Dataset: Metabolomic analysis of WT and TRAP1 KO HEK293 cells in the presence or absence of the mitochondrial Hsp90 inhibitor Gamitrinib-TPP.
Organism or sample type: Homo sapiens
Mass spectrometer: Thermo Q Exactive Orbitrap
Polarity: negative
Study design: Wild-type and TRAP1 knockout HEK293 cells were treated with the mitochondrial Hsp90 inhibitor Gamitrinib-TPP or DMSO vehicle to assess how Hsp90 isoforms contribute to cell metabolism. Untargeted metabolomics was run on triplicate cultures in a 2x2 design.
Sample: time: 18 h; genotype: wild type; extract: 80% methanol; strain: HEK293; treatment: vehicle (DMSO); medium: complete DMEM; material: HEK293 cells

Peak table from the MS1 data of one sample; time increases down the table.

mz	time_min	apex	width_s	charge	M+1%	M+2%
276.953	10.87	1.2e5	12	-	-	-
217.083	10.87	9.2e4	15	-	-	-
486.989	10.87	8.8e4	8	-	-	-
196.073	10.87	7.1e4	8	-	-	-
212.928	10.89	4.9e5	33	-	-	-
318.938	10.89	2.3e5	12	-	-	-
204.020	10.89	2.1e5	9	-	-	-
110.899	10.89	2.0e5	25	-	-	-
211.001	10.89	1.5e5	14	-	-	-
140.072	10.89	1.3e5	25	-	-	-
174.954	10.89	1.2e5	11	-	-	-
97.973	10.89	1.1e5	7	-	-	-
322.932	10.89	1.0e5	11	-	-	-
321.050	10.89	1.0e5	9	-	-	-
78.959	10.89	7.4e4	7	-	-	-
488.986	10.89	6.8e4	6	-	-	-
290.906	10.89	6.7e4	11	-	-	-
256.959	10.89	6.2e4	11	-	-	-
376.897	10.89	5.9e4	8	-	-	-
299.880	10.89	5.8e4	11	-	-	-
133.992	10.89	4.0e4	31	-	-	-
152.884	10.91	2.9e5	12	-	-	-
320.935	10.91	2.6e5	12	-	-	-
210.843	10.91	1.4e5	10	-	-	-
154.881	10.91	1.1e5	8	-	-	-
203.093	10.91	9.6e4	23	-	-	-
141.019	10.91	9.6e4	11	-	-	-
132.044	10.91	9.4e4	11	-	-	-
246.020	10.91	9.1e4	5	-	-	-
316.026	10.91	9.1e4	12	-	-	-
110.001	10.91	8.3e4	5	-	-	-
166.015	10.91	6.9e4	37	-	-	-
206.017	10.91	6.3e4	7	-	-	-
233.103	10.91	5.7e4	17	-	-	-
298.028	10.91	5.7e4	13	-	-	-
229.072	10.91	4.6e4	10	-	-	-
167.023	10.92	4.4e5	7	-	-	-
150.887	10.92	2.7e5	13	-	-	-
268.801	10.92	2.3e5	7	-	-	-
201.077	10.92	2.1e5	20	-	-	-
95.025	10.92	1.9e5	54	-	-	-
299.025	10.92	1.8e5	10	-	-	-
270.798	10.92	1.6e5	8	-	-	-
169.020	10.92	1.5e5	6	-	-	-
218.049	10.92	1.5e5	14	-	-	-
203.056	10.92	1.3e5	24	-	-	-
266.804	10.92	1.2e5	10	-	-	-
176.981	10.92	1.1e5	28	-	-	-
208.845	10.92	9.9e4	7	-	-	-
284.775	10.92	9.7e4	6	-	-	-
264.973	10.92	9.3e4	13	-	-	-
152.937	10.92	9.2e4	23	-	-	-
378.893	10.92	8.3e4	12	-	-	-
170.833	10.92	7.8e4	14	-	-	-
206.049	10.92	6.9e4	7	-	-	-
231.088	10.92	6.7e4	13	-	-	-
286.772	10.92	6.5e4	7	-	-	-
282.778	10.92	6.5e4	6	-	-	-
212.840	10.92	6.2e4	13	-	-	-
130.059	10.92	6.1e4	40	-	-	-
219.088	10.92	4.8e4	39	-	-	-
169.062	10.92	4.3e4	35	-	-	-
572.082	10.92	3.9e4	8	-	-	-
170.911	10.92	3.7e4	8	-	-	-
261.983	10.92	3.6e4	11	-	-	-
132.868	10.92	3.2e4	12	-	-	-
248.054	10.92	3.1e4	13	-	-	-
385.975	10.92	2.7e4	14	-	-	-
116.973	10.94	3.4e5	55	-	-	-
106.041	10.94	5.3e4	23	-	-	-
134.951	10.94	4.1e4	10	-	-	-
212.021	10.94	3.6e4	22	-	-	-
131.957	10.96	1.4e5	14	-	-	-
254.882	10.96	8.5e4	20	-	-	-
226.002	10.96	6.7e4	7	-	-	-
130.015	10.96	6.2e4	44	-	-	-
246.964	10.96	5.9e4	10	-	-	-
248.961	10.96	5.4e4	9	-	-	-
133.954	10.96	5.4e4	7	-	-	-
168.914	10.96	4.5e4	12	-	-	-
128.040	10.96	3.6e4	25	-	-	-
174.041	10.96	3.0e4	9	-	-	-
319.027	10.99	2.2e5	11	-	-	-
189.005	10.99	2.0e5	12	-	-	-
305.012	10.99	1.1e5	10	-	-	-
171.066	10.99	1.0e5	41	-	-	-
154.934	10.99	7.3e4	21	-	-	-
252.884	10.99	7.2e4	18	-	-	-
191.002	10.99	6.5e4	12	-	-	-
387.041	10.99	4.0e4	12	-	-	-
208.945	11.01	7.5e4	11	-	-	-
124.992	11.01	5.5e4	29	-	-	-
154.928	11.01	5.2e4	17	-	-	-
82.954	11.01	5.1e4	25	-	-	-
406.903	11.01	4.6e4	28	-	-	-
165.031	11.01	3.7e4	32	-	-	-
306.049	11.03	1.7e5	21	1	16	-
118.970	11.03	1.4e5	53	-	-	-
231.099	11.03	1.4e5	29	-	-	-
170.997	11.03	1.2e5	94	-	-	-
297.973	11.03	5.1e4	22	-	-	-
148.062	11.03	3.6e4	16	-	-	-
185.155	11.03	2.9e4	11	-	-	-
576.034	11.05	1.8e5	12	1	25	38
307.101	11.05	1.3e5	9	-	-	-
348.087	11.05	7.0e4	12	-	-	-
389.039	11.05	5.7e4	10	-	-	-
143.083	11.05	5.6e4	13	-	-	-
161.036	11.05	3.4e4	7	-	-	-
720.071	11.07	2.7e5	15	1	27	44
432.130	11.07	1.3e5	11	-	-	-
778.033	11.07	7.7e4	12	-	-	-
482.988	11.07	6.9e4	12	-	-	-
381.048	11.07	4.4e4	9	-	-	-
421.069	11.07	3.7e4	5	-	-	-
340.024	11.07	3.1e4	9	-	-	-
835.995	11.07	2.9e4	7	-	-	-
161.057	11.07	2.8e4	10	-	-	-
540.054	11.09	4.3e5	14	1	22	-
180.088	11.09	2.1e5	12	-	-	-
615.242	11.09	1.8e5	9	1	26	-
425.029	11.09	1.4e5	11	-	-	-
263.125	11.09	1.3e5	11	-	-	-
318.077	11.09	1.2e5	9	-	-	-
238.093	11.09	7.2e4	35	-	-	-
411.089	11.09	7.1e4	16	-	-	-
76.781	11.09	6.7e4	10	-	-	-
481.080	11.09	6.2e4	14	-	-	-
170.013	11.09	5.1e4	10	-	-	-
73.570	11.09	3.4e4	9	-	-	-
489.066	11.09	3.3e4	6	-	-	-
115.015	11.11	2.3e5	51	-	-	-
423.033	11.11	1.8e5	12	-	-	-
370.111	11.11	9.5e4	10	-	-	-
367.105	11.11	6.8e4	11	-	-	-
780.030	11.11	5.7e4	13	-	-	-
120.020	11.11	5.7e4	43	-	-	-
113.061	11.11	3.8e4	34	-	-	-
169.087	11.11	3.6e4	35	-	-	-
992.231	11.11	3.0e4	5	-	-	-
480.991	11.13	5.4e4	11	-	-	-
119.025	11.13	5.0e4	37	-	-	-
637.225	11.13	3.7e4	7	-	-	-
578.191	11.13	3.5e4	14	-	-	-
216.013	11.13	3.5e4	21	-	-	-
439.006	11.13	3.2e4	7	-	-	-
144.042	11.13	3.2e4	12	-	-	-
162.031	11.13	3.0e4	7	-	-	-
225.100	11.15	2.7e5	15	1	10	-
208.945	11.15	6.3e4	17	-	-	-
140.012	11.15	4.4e4	12	-	-	-
220.887	11.15	4.0e4	27	-	-	-
156.042	11.15	2.7e4	24	-	-	-
321.130	11.17	1.7e5	14	-	-	-
285.987	11.17	7.7e4	16	-	-	-
303.997	11.17	6.5e4	17	-	-	-
544.200	11.17	3.1e4	5	-	-	-
328.025	11.19	6.2e4	11	-	-	-
378.089	11.19	5.2e4	16	-	-	-
351.995	11.19	4.1e4	5	-	-	-
119.947	11.19	3.3e4	6	-	-	-
138.056	11.19	3.2e4	16	-	-	-
243.028	11.21	2.6e5	17	-	-	-
294.037	11.21	1.8e5	10	-	-	-
150.023	11.21	9.9e4	15	-	-	-
210.065	11.21	9.4e4	15	-	-	-
238.082	11.21	7.3e4	15	-	-	-
296.033	11.21	5.7e4	11	-	-	-
389.118	11.21	5.5e4	12	-	-	-
174.993	11.21	4.0e4	24	-	-	-
219.953	11.21	3.9e4	10	-	-	-
111.045	11.21	2.8e4	23	-	-	-
288.909	11.23	4.7e5	21	-	-	-
232.925	11.23	3.3e5	11	-	-	-
163.991	11.23	2.0e5	11	-	-	-
235.954	11.23	2.0e5	20	-	-	-
287.912	11.23	1.7e5	11	-	-	-
156.067	11.23	9.9e4	490	-	-	-
364.889	11.23	8.8e4	9	-	-	-
233.924	11.23	4.4e4	9	-	-	-
444.031	11.23	4.3e4	11	-	-	-
227.065	11.23	4.1e4	14	-	-	-
366.886	11.23	3.7e4	8	-	-	-
140.047	11.23	3.3e4	24	-	-	-
234.921	11.23	3.2e4	5	-	-	-
128.032	11.23	2.7e4	5	-	-	-
231.060	11.25	3.8e5	9	-	-	-
186.038	11.25	2.8e5	11	-	-	-
279.000	11.25	9.0e4	10	-	-	-
116.929	11.25	8.9e4	21	-	-	-
268.902	11.25	7.4e4	8	-	-	-
182.013	11.25	6.4e4	9	-	-	-
355.978	11.25	6.0e4	9	-	-	-
363.102	11.25	5.5e4	6	-	-	-
268.042	11.25	4.0e4	6	-	-	-
275.089	11.25	3.9e4	11	-	-	-
313.931	11.25	3.8e4	9	-	-	-
270.899	11.25	3.7e4	10	-	-	-
104.032	11.25	3.7e4	14	-	-	-
234.976	11.25	3.5e4	5	-	-	-
